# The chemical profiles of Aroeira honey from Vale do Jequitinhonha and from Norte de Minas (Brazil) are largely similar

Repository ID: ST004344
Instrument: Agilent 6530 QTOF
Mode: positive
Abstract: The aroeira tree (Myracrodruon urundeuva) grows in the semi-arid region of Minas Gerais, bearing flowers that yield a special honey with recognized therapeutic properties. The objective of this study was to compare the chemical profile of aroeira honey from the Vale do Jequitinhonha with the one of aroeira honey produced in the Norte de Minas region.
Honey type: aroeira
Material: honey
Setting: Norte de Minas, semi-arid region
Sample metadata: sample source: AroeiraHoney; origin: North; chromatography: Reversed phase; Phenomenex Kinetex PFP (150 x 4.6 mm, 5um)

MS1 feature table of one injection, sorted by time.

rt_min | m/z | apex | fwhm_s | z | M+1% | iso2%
11.99 | 441.290 | 1.3e3 | 10 | - | - | -
11.99 | 363.107 | 1.2e3 | 8 | - | - | -
11.99 | 133.045 | 1.1e3 | 9 | - | - | -
11.99 | 170.992 | 1.1e3 | 4 | - | - | -
12.00 | 257.111 | 2.8e3 | 4 | - | - | -
12.00 | 150.120 | 1.6e3 | 16 | - | - | -
12.00 | 381.140 | 1.5e3 | 10 | - | - | -
12.00 | 309.086 | 1.1e3 | 8 | - | - | -
12.00 | 313.119 | 3.2e3 | 5 | - | - | -
12.00 | 273.160 | 1.8e3 | 4 | - | - | -
12.00 | 279.152 | 1.8e3 | 15 | - | - | -
12.00 | 123.109 | 1.7e3 | 3 | - | - | -
12.00 | 441.797 | 1.5e3 | 24 | - | - | -
12.00 | 476.207 | 1.3e3 | 2 | - | - | -
12.00 | 167.027 | 1.2e3 | 3 | - | - | -
12.00 | 153.130 | 1.2e3 | 7 | - | - | -
12.01 | 335.098 | 4.6e3 | 39 | 1 | 22 | -
12.01 | 450.239 | 2.9e3 | 6 | - | - | -
12.01 | 111.086 | 1.2e3 | 6 | - | - | -
12.02 | 405.240 | 2.8e3 | 12 | - | - | -
12.02 | 299.112 | 2.7e3 | 7 | - | - | -
12.02 | 353.237 | 2.7e3 | 2 | - | - | -
12.02 | 368.162 | 2.2e3 | 4 | - | - | -
12.02 | 287.138 | 1.9e3 | 4 | - | - | -
12.02 | 362.168 | 1.6e3 | 7 | - | - | -
12.02 | 200.101 | 1.4e3 | 11 | - | - | -
12.02 | 303.140 | 1.4e3 | 6 | - | - | -
12.02 | 428.158 | 1.4e3 | 5 | - | - | -
12.02 | 287.112 | 1.4e3 | 7 | - | - | -
12.02 | 175.079 | 1.3e3 | 2 | - | - | -
12.03 | 370.127 | 2.4e3 | 9 | - | - | -
12.03 | 356.131 | 2.1e3 | 6 | - | - | -
12.03 | 223.128 | 2.0e3 | 5 | - | - | -
12.03 | 136.043 | 1.2e3 | 4 | - | - | -
12.05 | 185.115 | 5.0e3 | 7 | - | - | -
12.05 | 141.091 | 1.4e3 | 8 | - | - | -
12.05 | 155.105 | 1.2e3 | 7 | - | - | -
12.05 | 335.138 | 4.0e3 | 5 | - | - | -
12.05 | 136.929 | 1.1e3 | 5 | - | - | -
12.06 | 182.984 | 3.2e3 | 5 | - | - | -
12.06 | 127.036 | 2.9e3 | 4 | - | - | -
12.06 | 139.963 | 1.9e3 | 5 | - | - | -
12.06 | 112.006 | 1.9e3 | 5 | - | - | -
12.07 | 150.026 | 1.7e3 | 5 | - | - | -
12.07 | 378.114 | 1.1e3 | 5 | - | - | -
12.08 | 197.078 | 2.4e3 | 5 | - | - | -
12.08 | 280.161 | 2.1e3 | 4 | - | - | -
12.08 | 216.159 | 1.5e3 | 4 | - | - | -
12.08 | 157.083 | 1.2e3 | 4 | - | - | -
12.09 | 335.104 | 1.9e3 | 5 | - | - | -
12.09 | 379.205 | 1.7e3 | 4 | - | - | -
12.09 | 102.127 | 1.4e3 | 5 | - | - | -
12.09 | 123.101 | 1.3e3 | 5 | - | - | -
12.09 | 227.057 | 1.2e3 | 4 | - | - | -
12.09 | 125.097 | 1.1e3 | 4 | - | - | -
12.10 | 242.944 | 4.5e3 | 5 | - | - | -
12.10 | 171.101 | 2.9e3 | 4 | - | - | -
12.10 | 391.284 | 2.8e3 | 3 | 1 | 27 | -
12.10 | 143.000 | 2.3e3 | 5 | - | - | -
12.10 | 325.112 | 1.7e3 | 3 | - | - | -
12.10 | 209.116 | 1.7e3 | 3 | - | - | -
12.10 | 239.087 | 1.5e3 | 3 | - | - | -
12.10 | 253.138 | 1.2e3 | 8 | - | - | -
12.10 | 237.109 | 1.2e3 | 4 | - | - | -
12.10 | 103.075 | 1.1e3 | 5 | - | - | -
12.10 | 238.138 | 1.1e3 | 6 | - | - | -
12.10 | 233.079 | 1.1e3 | 5 | - | - | -
12.11 | 100.956 | 3.7e3 | 6 | - | - | -
12.11 | 351.095 | 2.7e3 | 5 | - | - | -
12.11 | 160.075 | 2.4e3 | 8 | - | - | -
12.11 | 126.964 | 2.3e3 | 4 | - | - | -
12.11 | 240.942 | 1.9e3 | 5 | - | - | -
12.11 | 241.944 | 1.7e3 | 5 | - | - | -
12.11 | 118.086 | 1.4e3 | 5 | - | - | -
12.11 | 121.029 | 1.3e3 | 5 | - | - | -
12.11 | 108.080 | 1.3e3 | 5 | - | - | -
12.11 | 336.140 | 1.2e3 | 5 | - | - | -
12.11 | 285.111 | 1.1e3 | 4 | - | - | -
12.11 | 131.929 | 4.0e3 | 6 | - | - | -
12.11 | 158.997 | 3.9e3 | 4 | - | - | -
12.11 | 121.051 | 3.6e3 | 5 | - | - | -
12.11 | 185.042 | 3.5e3 | 4 | - | - | -
12.11 | 347.120 | 3.3e3 | 6 | 1 | 27 | -
12.11 | 101.963 | 3.1e3 | 2 | - | - | -
12.11 | 145.954 | 3.0e3 | 6 | - | - | -
12.11 | 294.920 | 2.9e3 | 3 | - | - | -
12.11 | 158.154 | 2.8e3 | 5 | - | - | -
12.11 | 130.159 | 2.7e3 | 5 | - | - | -
12.11 | 112.955 | 2.7e3 | 3 | - | - | -
12.11 | 168.983 | 2.3e3 | 4 | - | - | -
12.11 | 195.100 | 1.8e3 | 5 | - | - | -
12.11 | 133.928 | 1.8e3 | 3 | - | - | -
12.11 | 313.125 | 1.6e3 | 5 | - | - | -
12.11 | 222.958 | 1.4e3 | 4 | - | - | -
12.11 | 345.151 | 1.4e3 | 5 | - | - | -
12.11 | 144.957 | 1.3e3 | 3 | - | - | -
12.11 | 221.079 | 1.2e3 | 5 | - | - | -
12.12 | 439.807 | 3.1e3 | 2 | - | - | -
12.12 | 106.065 | 2.7e3 | 3 | - | - | -
12.12 | 100.932 | 2.5e3 | 6 | - | - | -
12.12 | 367.065 | 1.8e3 | 6 | - | - | -
12.12 | 405.243 | 1.7e3 | 5 | - | - | -
12.12 | 148.112 | 1.5e3 | 5 | - | - | -
12.12 | 393.298 | 1.4e3 | 4 | - | - | -
12.12 | 165.901 | 1.1e3 | 4 | - | - | -
